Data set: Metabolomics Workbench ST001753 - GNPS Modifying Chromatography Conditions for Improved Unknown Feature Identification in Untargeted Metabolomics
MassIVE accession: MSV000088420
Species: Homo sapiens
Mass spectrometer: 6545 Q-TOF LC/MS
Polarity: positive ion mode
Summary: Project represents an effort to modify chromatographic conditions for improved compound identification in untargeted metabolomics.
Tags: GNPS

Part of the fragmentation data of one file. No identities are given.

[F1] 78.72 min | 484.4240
**main peaks, >20%** 60.081	85.029	205.079
**other peaks, <20%** 46.066	57.070	62.982	79.053	81.069	83.084	85.101	97.101	107.086	109.101	111.117	113.095	123.117	147.118	159.115	243.134	247.167	261.141	263.163	289.213	295.221	319.259	323.330	389.339	395.333	403.354	413.339	425.361	431.347	441.334

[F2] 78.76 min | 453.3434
**main peaks, >20%** 187.035
**other peaks, <20%** 57.070	81.069	97.101	109.101	137.094	163.147	188.037	277.216	277.246	279.229	375.328	389.337	393.337	399.325	417.337

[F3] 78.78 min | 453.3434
**main peaks, >20%** 187.035
**other peaks, <20%** 43.054	69.069	71.085	83.085	95.085	97.101	99.080	111.080	133.099	137.131	153.092	159.114	163.146	187.143	188.037	189.158	195.136	203.178	231.138	231.205	235.202	263.236	265.212	269.198	279.230	287.235	375.323	389.338	393.337	399.321	417.337	417.373

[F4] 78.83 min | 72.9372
**main peaks, >20%** 44.050	55.935	72.937
**other peaks, <20%** 42.033	44.015	44.996	56.051	56.963	57.059

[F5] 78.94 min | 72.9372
**main peaks, >20%** 42.035	44.050	55.934	72.938
**other peaks, <20%** 43.042	44.013	44.073	70.066

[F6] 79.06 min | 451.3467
**main peaks, >20%** 169.082	323.255
**other peaks, <20%** 71.085	81.071	84.090	86.098	93.069	95.088	96.088	97.101	105.066	119.086	135.120	149.130	151.074	163.148	182.125	185.131	202.167	205.190	211.125	216.179	240.100	305.247	324.257	332.180	349.210	379.304	389.342	391.354	398.311	399.326	415.315	415.354	433.341	433.372

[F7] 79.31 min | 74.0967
**main peaks, >20%** 44.049	46.066	74.096
**other peaks, <20%** 45.057

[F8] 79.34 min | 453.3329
**main peaks, >20%** 187.036	417.371
**other peaks, <20%** 85.102	389.343	399.357	418.369	453.333

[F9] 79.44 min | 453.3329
**main peaks, >20%** 187.036	453.332
**other peaks, <20%** 99.080	167.144	188.039	417.372

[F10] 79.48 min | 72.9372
**main peaks, >20%** 55.935	72.937
**other peaks, <20%** 42.034	44.050	44.999	55.962	56.051

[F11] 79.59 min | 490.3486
**main peaks, >20%** 429.272	447.283
**other peaks, <20%** 46.065	60.081	83.086	107.086	120.964	129.050	145.995	151.077	159.118	184.071	205.157	212.076	273.172	339.268	448.285	472.377	473.358

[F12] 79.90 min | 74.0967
**main peaks, >20%** 44.050	46.066
**other peaks, <20%** 56.934	74.096

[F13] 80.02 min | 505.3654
**main peaks, >20%** 319.223	505.367
**other peaks, <20%** 46.065	55.053	69.072	81.070	95.085	109.097	112.075	121.101	127.074	184.070	187.145	193.118	209.113	223.164	237.142	279.224	281.099	291.164	291.188	294.105	317.132	317.205	320.223	321.244	361.244	365.121	451.355	453.330	459.415	469.366	469.396	487.373	487.415	488.381

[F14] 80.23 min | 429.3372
**main peaks, >20%** 57.071	95.087	165.090	166.088	171.117	205.120	211.148	257.227	313.230	411.325	429.332
**other peaks, <20%** 69.071	107.084	117.068	141.066	143.085	183.114	190.092	191.102	209.130	221.131	233.151	239.137	241.194	259.204	259.240	273.222	299.235	341.244	365.796	369.799	376.330	383.328	385.307	401.337	412.328

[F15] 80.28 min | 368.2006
**main peaks, >20%** 135.996	141.972	155.986	170.001	184.019	196.016	198.031	224.049	237.055	238.062	239.072	251.071	252.079	265.088	266.098	279.103	280.110	293.116	307.135	334.157
**other peaks, <20%** 109.983	142.004	147.997	156.023	164.028	176.027	192.058	194.040	212.049	225.054	226.063	236.048	240.080	253.086	322.212	337.106

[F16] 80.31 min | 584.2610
**main peaks, >20%** 299.138	584.258
**other peaks, <20%** 286.130	297.122	298.125	300.141	511.231

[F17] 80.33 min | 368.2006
**main peaks, >20%** 109.980	127.991	141.970	155.986	170.002	184.019	192.022	238.064	251.072	252.078	265.088	266.092	279.105	293.119	307.132	332.140	334.157
**other peaks, <20%** 123.998	126.012	131.087	137.004	142.005	147.994	150.010	154.003	182.001	196.015	211.037	224.047	237.054	239.064	240.078	253.088	280.104	294.122	337.115

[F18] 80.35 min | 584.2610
**main peaks, >20%** 299.138	584.259
**other peaks, <20%** 286.129	287.134	297.122	298.125	300.141

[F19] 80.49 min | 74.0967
**main peaks, >20%** 44.050	46.066
**other peaks, <20%** 41.039	41.958	42.034	43.054	46.092	46.689	74.096

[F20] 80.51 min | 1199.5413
**main peaks, >20%** 299.139	583.251	584.254	1167.517
**other peaks, <20%** 120.078	329.150	518.223	558.393	584.041	585.263	599.228	601.229	601.252	605.228	606.227	607.254	609.270	615.450	660.106	705.369	740.769	869.385	880.354	881.380	882.402	883.392	886.384	900.407	901.396	913.422	914.412	1122.611	1143.309	1167.432	1168.521	1181.514

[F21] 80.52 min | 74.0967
**main peaks, >20%** 42.034	44.050	46.065	74.097
**other peaks, <20%** 41.958	45.057	55.936

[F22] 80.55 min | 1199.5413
**main peaks, >20%** 299.137	583.253	869.379	1167.518
**other peaks, <20%** 104.106	225.098	227.126	329.148	463.176	571.248	581.238	582.237	583.359	584.256	584.372	585.247	586.205	589.197	600.248	605.239	607.253	615.457	616.434	616.454	725.199	808.331	839.426	870.381	881.376	882.373	901.403	913.402	1153.680	1159.771	1162.953	1168.519

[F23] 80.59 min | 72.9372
**main peaks, >20%** 42.035	55.935	57.034	72.936
**other peaks, <20%** 44.050	44.331	45.052	56.552

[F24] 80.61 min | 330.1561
**main peaks, >20%** 225.101	239.115	240.100	283.107	299.136
**other peaks, <20%** 58.029	58.960	81.014	108.042	143.085	146.912	149.129	149.953	207.091	210.122	211.007	212.131	222.086	223.910	224.088	228.120	236.064	241.098	254.113	256.118	257.116	264.098	269.225	271.136	272.111	282.112	284.113	297.120	298.130	301.119	312.320

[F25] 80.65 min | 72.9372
**main peaks, >20%** 44.050	46.064	55.935	56.050	57.059	72.938
**other peaks, <20%** 43.001	44.998	45.034	55.055	56.079	57.094

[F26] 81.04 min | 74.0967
**main peaks, >20%** 44.050	46.066	74.096
**other peaks, <20%** 42.034	45.058	56.935	57.933

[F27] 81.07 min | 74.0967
**main peaks, >20%** 46.066
**other peaks, <20%** 44.050	45.058	50.015	74.096

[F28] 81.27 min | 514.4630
**main peaks, >20%** 46.066
**other peaks, <20%** 86.031	86.097	100.113	137.133	235.130	237.145	245.150	247.161	263.160	265.174	293.207	301.215	433.371	433.403	478.389

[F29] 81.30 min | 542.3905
**main peaks, >20%** 74.097	542.388
**other peaks, <20%** 46.066	104.107	443.386	483.250	525.388

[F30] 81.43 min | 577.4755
**main peaks, >20%** 445.366	463.377	559.469
**other peaks, <20%** 71.084	81.069	85.100	95.087	104.107	105.110	121.050	123.115	135.116	157.085	184.073	195.139	199.167	205.156	279.228	284.104	303.268	319.262	321.277	334.284	335.296	339.248	391.355	415.355	427.357	449.357	461.395	464.378	477.396	518.317	523.444	541.446	559.370

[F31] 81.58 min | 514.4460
**main peaks, >20%** 46.066	235.129
**other peaks, <20%** 62.982	74.098	85.027	91.054	95.084	97.100	119.086	123.117	161.131	162.134	179.140	180.146	184.073	189.161	191.177	199.109	217.121	219.137	233.114	237.144	245.149	245.224	246.151	247.167	262.146	266.180	273.182	301.208	303.230	321.236	433.401	443.391	471.378	497.423

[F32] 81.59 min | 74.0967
**main peaks, >20%** 44.050	46.066
**other peaks, <20%** 45.057	74.098

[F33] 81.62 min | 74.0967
**main peaks, >20%** 44.050	46.066
**other peaks, <20%** 45.057	74.097

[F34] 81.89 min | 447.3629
**main peaks, >20%** 429.367
**other peaks, <20%** 83.086	164.083	165.091	166.095	428.362	430.368

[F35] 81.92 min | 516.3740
**main peaks, >20%** 247.166	248.169	265.178	266.178	273.182	274.185	516.374
**other peaks, <20%** 46.066	60.081	82.074	104.108	109.101	114.098	115.038	117.070	126.124	133.084	139.145	153.123	171.097	171.114	235.130	239.161	244.134	245.152	267.181	291.190	292.195	296.227	297.226	318.214	321.240	322.236	367.314	481.369	499.380

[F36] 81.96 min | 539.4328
**main peaks, >20%** 57.087	71.104	83.105	85.048	111.138	129.075	223.190	391.376	392.380	457.423	485.414	503.423	521.442
**other peaks, <20%** 67.071	81.089	97.122	111.064	123.138	149.118	163.169	171.120	175.168	181.179	211.185	260.158	263.260	279.251	293.272	349.330	369.334	405.390	467.401	468.407	486.414	504.428	522.440

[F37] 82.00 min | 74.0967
**main peaks, >20%** 46.082
**other peaks, <20%** 44.066	45.073

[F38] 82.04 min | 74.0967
**main peaks, >20%** 46.081
**other peaks, <20%** 42.050	44.065	45.072

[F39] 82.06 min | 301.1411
**main peaks, >20%** 43.033	70.090	105.087	145.118	164.893	185.891	189.036	255.246
**other peaks, <20%** 96.953	123.100	136.950	147.033	168.891	171.021	176.172	185.935	199.128	228.139	241.113	241.179	255.279	268.971

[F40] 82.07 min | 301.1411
**main peaks, >20%** 67.069	85.119	91.074	137.117	164.894	171.024	189.038	237.140
**other peaks, <20%** 55.072	62.997	88.993	91.094	109.120	168.887	171.074	180.891	181.886	184.085	190.043	194.902	196.917	197.096	226.930	237.182	240.251	242.921	283.223
